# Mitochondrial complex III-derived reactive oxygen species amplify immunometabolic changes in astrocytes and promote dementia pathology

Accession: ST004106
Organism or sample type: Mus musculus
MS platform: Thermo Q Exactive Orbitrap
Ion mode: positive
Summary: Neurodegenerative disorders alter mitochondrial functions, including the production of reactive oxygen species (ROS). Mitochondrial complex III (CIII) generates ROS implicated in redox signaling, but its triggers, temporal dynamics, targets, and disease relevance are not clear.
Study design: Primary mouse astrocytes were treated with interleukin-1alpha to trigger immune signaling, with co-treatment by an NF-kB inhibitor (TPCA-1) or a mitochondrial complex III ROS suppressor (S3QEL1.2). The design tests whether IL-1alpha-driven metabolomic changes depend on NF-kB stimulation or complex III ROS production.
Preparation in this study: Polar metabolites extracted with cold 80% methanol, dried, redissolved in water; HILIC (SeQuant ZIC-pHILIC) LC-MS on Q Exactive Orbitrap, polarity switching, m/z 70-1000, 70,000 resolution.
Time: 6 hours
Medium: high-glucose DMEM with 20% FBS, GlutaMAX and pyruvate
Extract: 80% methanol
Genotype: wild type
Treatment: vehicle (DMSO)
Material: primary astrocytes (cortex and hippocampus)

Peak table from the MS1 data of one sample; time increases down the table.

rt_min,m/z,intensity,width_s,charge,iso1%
7.48,246.082,1.8e5,12,-,-
7.48,160.108,1.4e5,12,-,-
7.48,416.212,7.7e4,11,-,-
7.48,418.140,6.7e4,10,-,-
7.48,440.122,6.0e4,9,1,41
7.48,479.120,4.9e4,10,-,-
7.48,206.086,4.2e4,10,-,-
7.50,128.953,5.9e4,15,-,-
7.50,336.149,5.3e4,12,-,-
7.50,336.075,4.1e4,11,-,-
7.50,460.088,3.9e4,10,-,-
7.50,147.084,3.9e4,10,-,-
7.53,178.086,3.5e5,14,-,-
7.53,227.037,2.4e5,10,1,13
7.53,369.049,4.3e4,5,-,-
7.53,159.076,3.8e4,50,-,-
7.53,268.051,3.8e4,8,-,-
7.53,332.031,3.8e4,9,-,-
7.55,247.004,2.4e5,16,1,13
7.55,118.082,6.2e4,13,-,-
7.55,350.018,5.7e4,17,-,-
7.55,432.008,4.6e4,25,-,-
7.57,348.038,1.0e5,25,-,-
7.57,225.020,9.0e4,25,-,-
7.57,329.006,7.5e4,47,-,-
7.57,349.124,6.3e4,9,-,-
7.57,264.017,5.4e4,21,-,-
7.57,269.010,4.4e4,26,-,-
7.57,418.181,3.9e4,10,-,-
7.57,330.973,3.8e4,10,-,-
7.59,90.091,3.5e5,16,-,-
7.59,151.098,1.9e5,9,-,-
7.59,126.066,1.4e5,10,-,-
7.59,152.082,1.0e5,10,-,-
7.59,145.097,1.0e5,10,-,-
7.59,207.124,9.3e4,16,-,-
7.59,218.138,7.9e4,17,-,-
7.59,128.082,7.0e4,14,-,-
7.59,195.122,4.5e4,56,-,-
7.59,195.088,3.9e4,22,-,-
7.61,152.047,5.0e5,201,-,-
7.61,196.004,4.7e5,7,-,-
7.61,199.001,3.5e5,21,-,-
7.61,137.082,3.4e5,7,-,-
7.61,210.100,2.9e5,59,-,-
7.61,114.066,2.6e5,7,-,-
7.61,97.076,2.2e5,7,-,-
7.61,138.066,2.1e5,7,-,-
7.61,179.093,2.0e5,39,-,-
7.61,140.082,1.9e5,9,-,-
7.61,163.098,1.7e5,6,-,-
7.61,122.071,1.6e5,10,-,-
7.61,154.097,1.6e5,6,-,-
7.61,136.087,1.6e5,9,-,-
7.61,104.107,1.4e5,6,-,-
7.61,165.113,1.4e5,12,-,-
7.61,125.082,1.3e5,11,-,-
7.61,200.997,1.3e5,20,-,-
7.61,178.109,1.3e5,7,-,-
7.61,111.092,1.3e5,10,-,-
7.61,102.066,1.3e5,9,-,-
7.61,202.108,1.2e5,10,-,-
7.61,306.028,1.1e5,25,-,-
7.61,127.086,1.1e5,16,-,-
7.61,113.071,1.1e5,11,-,-
7.61,165.043,1.0e5,17,-,-
7.61,115.086,9.8e4,14,-,-
7.61,245.160,8.2e4,14,-,-
7.61,173.082,7.6e4,6,-,-
7.61,141.077,7.4e4,5,-,-
7.61,169.977,7.2e4,14,-,-
7.61,118.082,7.1e4,30,-,-
7.61,129.102,6.9e4,9,-,-
7.61,110.071,6.5e4,17,-,-
7.61,117.066,6.2e4,6,-,-
7.61,248.169,6.0e4,110,-,-
7.61,188.092,5.9e4,10,-,-
7.61,181.014,5.7e4,14,-,-
7.61,182.092,5.1e4,16,-,-
7.61,170.081,5.0e4,16,-,-
7.61,134.071,4.8e4,16,-,-
7.61,206.087,4.8e4,19,-,-
7.61,157.097,4.8e4,9,-,-
7.61,184.065,4.7e4,47,-,-
7.61,153.113,4.7e4,6,-,-
7.61,131.081,4.5e4,19,-,-
7.63,328.138,3.9e5,14,1,19
7.63,170.117,2.0e5,12,-,-
7.63,309.069,1.6e5,21,1,23
7.63,205.086,8.0e4,9,-,-
7.63,350.120,7.7e4,14,-,-
7.63,199.041,6.6e4,27,-,-
7.63,267.031,6.6e4,46,-,-
7.63,206.067,6.2e4,35,-,-
7.63,391.072,5.7e4,19,-,-
7.63,202.038,3.9e4,81,-,-
7.65,287.087,4.4e5,19,-,-
7.65,350.095,9.7e4,17,-,-
7.65,289.085,6.1e4,17,-,-
7.65,451.081,5.6e4,17,-,-
7.65,85.076,5.3e4,12,-,-
7.65,313.000,4.6e4,27,-,-
7.65,294.085,4.6e4,10,-,-
7.65,276.144,4.2e4,19,-,-
7.65,184.073,4.0e4,29,-,-
7.67,146.060,2.9e5,16,-,-
7.67,194.084,1.3e5,16,-,-
7.67,130.065,9.2e4,19,-,-
7.67,205.087,8.9e4,12,-,-
7.67,205.089,8.6e4,10,-,-
7.67,139.086,5.5e4,14,-,-
7.67,188.062,3.9e4,16,-,-
7.69,144.081,1.8e5,16,-,-
7.69,159.092,1.8e5,15,-,-
7.69,491.177,4.8e4,12,-,-
7.69,99.074,4.4e4,48,-,-
7.71,244.092,3.7e5,12,1,12
7.71,376.117,2.5e5,11,1,23
7.71,328.114,2.4e5,17,1,24
7.71,150.052,2.2e5,9,-,-
7.71,266.074,2.1e5,10,-,-
7.71,112.050,1.9e5,14,-,-
7.71,302.145,1.8e5,11,-,-
7.71,398.099,1.8e5,12,1,30
7.71,150.063,1.6e5,14,-,-
7.71,118.065,1.5e5,17,-,-
7.71,244.079,1.3e5,12,-,-
7.71,249.061,1.3e5,16,-,-
7.71,525.168,1.2e5,11,1,35
7.71,132.081,1.0e5,15,-,-
7.71,288.090,8.9e4,17,-,-
7.71,206.094,7.8e4,16,-,-
7.71,436.138,7.6e4,12,-,-
7.71,170.060,7.5e4,14,-,-
7.71,150.050,6.7e4,6,-,-
7.71,243.053,4.8e4,7,-,-
7.71,547.150,4.6e4,9,-,-
7.73,254.080,1.2e5,14,-,-
7.73,194.022,9.7e4,14,-,-
7.73,270.148,9.1e4,17,-,-
7.73,580.207,7.3e4,9,-,-
7.73,282.048,6.2e4,6,-,-
7.73,552.118,5.1e4,12,-,-
7.73,270.004,4.8e4,17,-,-
7.73,191.085,4.1e4,10,-,-
7.75,321.078,3.3e5,11,1,19
7.75,273.075,2.6e5,15,1,19
7.75,102.055,2.5e5,24,-,-
7.75,343.060,2.3e5,11,1,22
7.75,117.113,1.2e5,79,-,-
7.75,470.129,1.1e5,9,1,27
7.75,357.045,6.3e4,14,-,-
7.75,250.051,6.2e4,10,-,-
7.75,224.113,5.4e4,19,-,-
7.75,381.099,4.5e4,9,-,-
7.75,165.062,4.5e4,11,-,-
7.75,74.023,3.9e4,11,-,-
7.75,125.107,3.9e4,86,-,-
7.78,312.071,7.4e4,16,-,-
7.78,354.031,5.9e4,14,-,-
7.78,355.065,5.8e4,15,-,-
7.78,359.024,5.7e4,16,-,-
7.78,118.082,5.5e4,5,-,-
7.78,213.054,5.5e4,10,-,-
7.78,267.058,5.2e4,6,-,-
7.78,425.063,5.0e4,11,-,-
7.78,224.128,3.9e4,79,-,-
7.80,294.154,4.2e5,15,1,13
7.80,295.057,1.5e5,15,1,17
7.80,336.033,1.4e5,14,1,23
7.80,396.042,1.1e5,15,1,38
7.80,151.055,1.1e5,12,-,-
7.80,313.055,1.1e5,15,-,-
7.80,316.136,9.5e4,14,-,-
7.80,497.077,5.6e4,12,-,-
7.80,485.072,3.8e4,9,-,-
7.82,146.019,5.0e4,48,-,-
7.90,114.055,6.3e4,89,-,-
7.90,327.067,4.5e4,11,-,-
7.92,372.186,9.4e4,14,-,-
7.92,282.119,4.5e4,15,-,-
7.92,118.082,4.3e4,6,-,-
7.96,195.011,1.8e5,17,1,11
7.96,419.025,5.4e4,20,-,-
7.98,253.052,2.1e5,19,1,22
7.98,277.014,1.8e5,19,-,-
7.98,341.031,1.1e5,19,-,-
7.98,449.036,6.5e4,15,-,-
7.98,166.072,6.1e4,15,-,-
7.98,509.044,5.2e4,15,-,-
7.98,358.046,4.7e4,26,-,-
7.98,389.015,4.4e4,20,-,-
7.98,294.028,3.9e4,20,-,-
8.00,305.162,1.6e5,12,-,-
8.00,367.033,8.7e4,14,-,-
8.00,158.117,7.2e4,22,-,-
8.00,369.012,6.6e4,14,-,-
8.00,128.953,4.5e4,26,-,-
8.00,195.061,4.3e4,19,-,-
8.00,227.087,4.3e4,42,-,-
